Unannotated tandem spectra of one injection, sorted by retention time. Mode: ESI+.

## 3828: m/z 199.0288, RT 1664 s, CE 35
{"ions": [[181.1573, 1.00], [163.1441, 0.37], [128.1380, 0.46], [125.9413, 0.22], [110.9158, 0.20], [96.9980, 0.57], [95.9865, 0.19], [95.0417, 0.57], [82.0191, 0.25], [68.9854, 0.33]]}

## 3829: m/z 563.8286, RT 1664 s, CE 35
{"ions": [[548.3184, 0.44], [545.4792, 0.39], [540.6010, 1.00], [528.4169, 0.30], [519.9404, 0.30], [472.8557, 0.37], [455.7286, 0.27], [383.0825, 0.20], [311.8607, 0.18], [301.0414, 0.18]]}

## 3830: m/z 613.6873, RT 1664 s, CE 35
{"ions": [[613.7735, 1.00]]}

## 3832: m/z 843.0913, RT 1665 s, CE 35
{"ions": [[807.7289, 1.00], [806.4382, 0.28], [467.4290, 0.21]]}

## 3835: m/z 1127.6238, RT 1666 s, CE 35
{"ions": [[966.5986, 1.00], [889.7872, 0.28]]}

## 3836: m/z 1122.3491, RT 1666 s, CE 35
{"ions": [[991.3534, 0.24], [990.0559, 0.56], [978.2217, 0.14], [890.9956, 0.12], [890.1951, 1.00], [878.2791, 0.08], [877.6759, 0.08], [776.2946, 0.08], [678.0330, 0.13], [666.1843, 0.17]]}

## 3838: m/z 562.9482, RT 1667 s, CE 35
{"ions": [[550.7941, 1.00], [542.3467, 0.62], [520.8734, 0.41], [519.6207, 0.38], [477.1947, 0.32], [394.4227, 0.52], [376.6597, 0.09], [216.2283, 0.64]]}

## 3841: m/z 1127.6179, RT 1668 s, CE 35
{"ions": [[1110.5266, 0.19], [1101.4512, 0.33], [867.4814, 1.00]]}

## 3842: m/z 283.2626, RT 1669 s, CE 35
{"ions": [[265.2811, 1.00], [255.2583, 0.13], [246.9427, 0.19], [241.2904, 0.08], [151.1417, 0.17]]}

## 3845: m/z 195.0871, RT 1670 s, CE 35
{"ions": [[177.0153, 0.16], [167.0733, 0.04], [151.0506, 0.06], [139.0941, 0.03], [138.0068, 1.00], [132.9979, 0.11]]}

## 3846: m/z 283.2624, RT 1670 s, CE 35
{"ions": [[266.1655, 0.18], [265.1566, 1.00], [247.2958, 0.32], [242.0975, 0.10], [241.1622, 0.41], [236.9379, 0.06], [227.1434, 0.07], [191.1841, 0.13], [154.9110, 0.07], [132.9160, 0.08]]}

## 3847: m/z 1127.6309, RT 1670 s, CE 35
{"ions": [[1047.5225, 1.00], [612.2628, 0.29], [545.8866, 0.72], [367.4492, 0.48]]}

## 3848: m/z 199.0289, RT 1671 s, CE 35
{"ions": [[181.0961, 1.00], [180.1303, 0.19], [163.0502, 0.28], [158.0071, 0.32], [111.0970, 0.34], [106.9696, 0.34], [99.8985, 0.20], [97.0107, 0.37], [82.9177, 0.26], [80.9561, 0.14]]}

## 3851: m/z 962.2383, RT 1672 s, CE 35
{"ions": [[943.7456, 1.00], [933.6357, 0.31], [925.9719, 0.61], [804.8920, 0.70], [487.6891, 0.30]]}

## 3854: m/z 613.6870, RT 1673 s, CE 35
{"ions": [[605.3506, 0.31], [595.7363, 0.96], [577.6699, 0.28], [573.0581, 0.75], [571.0337, 0.97], [569.5498, 1.00], [566.9575, 0.06], [463.2240, 0.20], [372.6667, 0.12], [289.1293, 0.55]]}

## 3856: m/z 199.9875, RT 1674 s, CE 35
{"ions": [[182.0280, 0.10], [158.8620, 1.00]]}

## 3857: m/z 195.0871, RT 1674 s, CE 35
{"ions": [[177.0268, 0.20], [153.8213, 0.06], [150.9604, 0.07], [149.1269, 0.04], [139.0515, 0.05], [138.0266, 1.00], [132.8763, 0.09]]}

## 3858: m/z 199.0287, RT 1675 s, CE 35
{"ions": [[121.1148, 0.48], [114.1132, 0.33], [110.8889, 0.51], [106.9467, 0.25], [98.0519, 0.22], [96.9006, 1.00], [94.9548, 0.30], [92.9945, 0.25], [82.9850, 0.47], [68.9405, 0.19]]}

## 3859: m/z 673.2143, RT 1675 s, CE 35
{"ions": [[667.0820, 0.64], [654.6837, 0.29], [645.5955, 1.00], [643.8483, 0.69], [637.7352, 0.82], [634.7549, 0.41], [627.5720, 0.75], [614.8600, 0.97]]}

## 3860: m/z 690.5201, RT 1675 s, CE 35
{"ions": [[678.6022, 0.10], [676.3543, 0.17], [674.2379, 0.30], [672.1693, 1.00], [667.0246, 0.33], [663.4406, 0.39], [589.9344, 0.51], [566.0056, 0.56], [519.8230, 0.55], [344.0522, 0.24]]}

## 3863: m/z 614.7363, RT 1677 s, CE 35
{"ions": [[592.3364, 0.09], [573.8378, 0.21], [572.9948, 0.06], [568.5659, 1.00], [567.1215, 0.13], [530.2119, 0.18]]}

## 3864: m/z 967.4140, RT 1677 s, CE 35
{"ions": [[951.1013, 1.00], [773.0167, 0.80], [535.8137, 0.51]]}

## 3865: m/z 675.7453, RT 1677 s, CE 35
{"ions": [[667.2957, 0.27], [642.6978, 0.37], [615.2170, 0.13], [581.6911, 0.17], [545.8836, 0.08], [453.4375, 1.00], [432.4301, 0.82], [370.8187, 0.53]]}

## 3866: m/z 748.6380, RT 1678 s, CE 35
{"ions": [[730.1145, 0.87], [726.6974, 0.13], [712.0312, 1.00]]}

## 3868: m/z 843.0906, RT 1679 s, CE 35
{"ions": [[833.4146, 1.00], [822.8032, 0.40], [792.8177, 0.48], [734.5623, 0.31], [352.9298, 0.10], [281.1072, 0.20]]}

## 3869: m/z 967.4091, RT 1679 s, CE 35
{"ions": [[822.3670, 1.00]]}

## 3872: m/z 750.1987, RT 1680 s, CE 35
{"ions": [[679.8136, 1.00]]}

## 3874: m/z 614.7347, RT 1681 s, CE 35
{"ions": [[597.4911, 1.00], [569.0908, 0.16], [439.0855, 0.71]]}

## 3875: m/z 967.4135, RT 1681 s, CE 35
{"ions": [[949.8547, 0.75], [698.1711, 1.00], [604.0405, 1.00], [585.0876, 0.28], [315.0486, 0.20]]}

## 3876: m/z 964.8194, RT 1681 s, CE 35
{"ions": [[559.5482, 1.00]]}

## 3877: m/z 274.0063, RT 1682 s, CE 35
{"ions": [[256.3048, 0.64], [255.1208, 0.45], [243.8788, 1.00], [232.9919, 0.27], [223.9746, 0.27], [217.1176, 0.30], [205.8124, 0.24], [196.9965, 0.31], [191.2270, 0.35], [156.9985, 0.30]]}

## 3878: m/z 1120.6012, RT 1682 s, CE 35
{"ions": [[1091.9861, 0.28], [1090.3165, 0.39], [1083.6335, 1.00], [917.7238, 0.24], [878.1285, 0.11], [566.3901, 0.20]]}

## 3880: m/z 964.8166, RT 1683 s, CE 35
{"ions": [[956.9675, 1.00]]}

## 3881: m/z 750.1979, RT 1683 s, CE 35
{"ions": [[731.8525, 1.00], [729.5049, 0.26], [726.9864, 0.94], [714.1862, 0.10], [711.2064, 0.15], [682.3870, 0.61], [678.8475, 0.71], [280.9929, 0.51]]}

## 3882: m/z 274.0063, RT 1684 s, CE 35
{"ions": [[257.1317, 0.31], [256.1877, 0.26], [255.0255, 1.00], [250.0845, 0.50], [237.0821, 0.21], [229.1334, 0.90], [213.0121, 0.37], [200.2179, 0.22], [177.0094, 0.80], [175.1232, 0.31]]}

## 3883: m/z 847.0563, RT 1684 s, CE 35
{"ions": [[829.7189, 0.36], [828.3884, 1.00], [800.3309, 0.82], [789.4620, 0.37], [764.4639, 0.10]]}

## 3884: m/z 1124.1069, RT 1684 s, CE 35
{"ions": [[1114.7443, 1.00], [1087.2384, 0.12], [1075.7048, 0.11], [992.2063, 0.39], [891.4331, 0.35], [455.8113, 0.28]]}

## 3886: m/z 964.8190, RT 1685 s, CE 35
{"ions": [[505.2073, 0.31], [426.9309, 1.00]]}

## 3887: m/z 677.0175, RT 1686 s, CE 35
{"ions": [[663.6426, 0.25], [659.8312, 0.67], [653.1749, 0.09], [308.3169, 1.00]]}

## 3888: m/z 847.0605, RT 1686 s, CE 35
{"ions": [[828.7037, 1.00], [805.5027, 0.14], [645.7390, 0.10], [486.9472, 0.28]]}

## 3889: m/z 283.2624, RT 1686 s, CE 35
{"ions": [[265.1750, 1.00], [247.2241, 0.27], [241.8973, 0.11], [241.1338, 0.55], [213.1776, 0.06], [177.0617, 0.12], [162.8253, 0.08], [151.0135, 0.07], [135.1273, 0.06], [132.9322, 0.11]]}

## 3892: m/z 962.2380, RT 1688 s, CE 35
{"ions": [[919.7950, 1.00], [903.4245, 0.59], [898.6031, 0.26], [521.3214, 0.73]]}

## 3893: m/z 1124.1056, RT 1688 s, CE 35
{"ions": [[930.9265, 1.00]]}

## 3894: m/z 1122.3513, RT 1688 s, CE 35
{"ions": [[1078.0920, 0.05], [991.2473, 0.27], [990.0991, 1.00], [891.1783, 0.10], [890.2556, 0.13], [879.2651, 0.12], [790.1074, 0.05], [786.0934, 0.07], [778.3154, 0.17], [686.0875, 0.05]]}

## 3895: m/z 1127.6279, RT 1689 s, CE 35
{"ions": [[852.5736, 1.00]]}

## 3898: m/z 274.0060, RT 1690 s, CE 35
{"ions": [[257.2495, 0.63], [256.1545, 0.63], [255.2390, 1.00], [245.2946, 0.47], [239.2994, 0.69], [232.7816, 0.96], [211.0561, 0.93], [202.9706, 0.53], [183.0093, 0.33], [135.0960, 0.55]]}

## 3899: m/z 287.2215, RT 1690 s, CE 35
{"ions": [[269.1846, 1.00], [258.8857, 0.07], [246.0547, 0.21], [225.0909, 0.25], [209.2019, 0.10], [177.1305, 0.08], [174.9890, 0.16], [171.1541, 0.07], [170.0978, 0.10], [125.0549, 0.14]]}

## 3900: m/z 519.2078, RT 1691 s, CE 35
{"ions": [[503.0283, 0.69], [501.3005, 0.47], [480.5573, 0.28], [478.0410, 1.00], [459.9104, 0.93], [406.9125, 0.96], [393.2783, 0.18]]}

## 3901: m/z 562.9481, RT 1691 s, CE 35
{"ions": [[522.4869, 0.58], [521.7675, 1.00]]}

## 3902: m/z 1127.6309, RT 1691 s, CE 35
{"ions": [[1026.9706, 0.22], [442.4438, 1.00], [315.0198, 0.77]]}

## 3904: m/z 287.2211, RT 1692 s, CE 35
{"ions": [[278.2090, 0.26], [269.2026, 0.27], [258.8190, 0.45], [204.9480, 0.31], [199.1331, 1.00], [181.0526, 0.24], [172.9723, 0.21], [172.0098, 0.51], [137.1189, 0.23], [109.0340, 0.32]]}

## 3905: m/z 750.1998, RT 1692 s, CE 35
{"ions": [[732.1656, 1.00], [713.7824, 0.26], [509.5177, 0.28], [497.4724, 0.37]]}

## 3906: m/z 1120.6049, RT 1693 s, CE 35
{"ions": [[1019.0009, 0.32], [990.0492, 0.45], [970.3778, 0.55], [766.9385, 1.00], [662.8513, 0.23], [624.6967, 0.35]]}

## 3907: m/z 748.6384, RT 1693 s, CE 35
{"ions": [[323.3447, 1.00]]}

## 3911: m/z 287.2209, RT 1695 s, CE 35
{"ions": [[273.0296, 0.17], [269.1825, 1.00], [251.1634, 0.22], [245.8766, 0.38], [238.0823, 0.18], [229.1335, 0.17], [219.1088, 0.16], [199.0520, 0.20], [186.8824, 0.22], [123.1628, 0.18]]}

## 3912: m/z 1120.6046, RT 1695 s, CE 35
{"ions": [[1063.0720, 0.04], [989.9796, 1.00], [945.6666, 0.32], [890.4509, 0.25]]}

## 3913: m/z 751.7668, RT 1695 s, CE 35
{"ions": [[533.3516, 1.00]]}

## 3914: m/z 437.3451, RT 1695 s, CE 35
{"ions": [[428.3327, 0.06], [420.0065, 0.06], [419.0784, 0.03], [401.3328, 0.06], [396.2119, 0.07], [392.0591, 1.00], [321.0680, 0.03], [306.2356, 0.04], [278.9867, 0.07], [254.1567, 0.04]]}

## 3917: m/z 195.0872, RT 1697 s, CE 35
{"ions": [[176.8693, 0.08], [166.9737, 0.06], [162.9967, 0.03], [151.1069, 0.08], [137.9455, 1.00], [132.9378, 0.04], [109.9003, 0.05], [89.0832, 0.07]]}

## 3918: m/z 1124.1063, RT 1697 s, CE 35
{"ions": [[1088.1375, 0.37], [891.1432, 0.93], [770.9324, 1.00], [654.3597, 0.35], [565.9678, 0.57], [335.7552, 0.66]]}

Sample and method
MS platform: LTQ-FT (Thermo Fisher Scientific)
Sample: a blank or control run
Dataset: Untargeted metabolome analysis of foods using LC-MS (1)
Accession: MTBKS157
